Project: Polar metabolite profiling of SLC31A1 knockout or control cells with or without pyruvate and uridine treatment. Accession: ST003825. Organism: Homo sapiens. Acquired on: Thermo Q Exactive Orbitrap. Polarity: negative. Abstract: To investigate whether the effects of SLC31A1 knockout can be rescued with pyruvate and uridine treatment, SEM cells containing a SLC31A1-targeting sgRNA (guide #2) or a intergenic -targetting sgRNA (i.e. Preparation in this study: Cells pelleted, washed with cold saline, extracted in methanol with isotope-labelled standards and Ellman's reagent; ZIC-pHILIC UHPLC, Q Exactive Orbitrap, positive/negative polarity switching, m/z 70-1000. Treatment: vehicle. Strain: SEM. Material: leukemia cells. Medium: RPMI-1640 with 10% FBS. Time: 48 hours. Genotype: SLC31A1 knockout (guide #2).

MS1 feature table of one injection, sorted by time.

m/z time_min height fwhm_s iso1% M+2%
304.065 1.60 1.2e6 8 16 -
792.545 1.60 7.9e5 21 - -
212.002 1.60 5.5e5 34 - -
818.560 1.60 5.0e5 21 65 -
842.563 1.60 3.7e5 12 - -
227.202 1.60 2.9e5 11 - -
265.158 1.60 2.6e5 10 - -
423.230 1.60 2.0e5 10 - -
179.017 1.60 1.9e5 10 - -
341.061 1.60 1.6e5 7 - -
112.988 1.60 1.4e5 6 - -
854.598 1.60 1.3e5 13 - -
716.527 1.60 1.2e5 38 - -
230.995 1.60 1.1e5 10 - -
893.580 1.60 9.1e4 6 - -
225.010 1.60 9.0e4 8 - -
293.176 1.62 1.7e6 9 20 -
408.981 1.62 8.6e5 8 - -
422.950 1.62 4.8e5 8 - -
379.047 1.62 4.5e5 10 - -
336.328 1.62 3.0e5 10 - -
348.038 1.62 2.8e5 9 - -
383.008 1.62 1.6e5 10 - -
844.577 1.62 2.8e5 25 - -
228.023 1.62 2.4e5 10 - -
248.080 1.62 2.1e5 13 - -
379.206 1.62 1.5e5 10 - -
896.607 1.62 1.4e5 22 - -
388.061 1.62 1.4e5 10 - -
239.129 1.62 1.2e5 10 - -
116.035 1.62 1.0e5 38 - -
856.615 1.62 7.6e4 16 - -
309.171 1.64 7.4e5 10 20 -
379.058 1.64 5.3e5 15 - -
550.962 1.64 2.9e5 6 - -
274.003 1.64 1.8e5 6 - -
458.971 1.64 1.4e5 9 - -
276.070 1.64 1.2e5 12 - -
846.594 1.65 8.7e5 35 52 -
179.056 1.65 1.1e5 25 - -
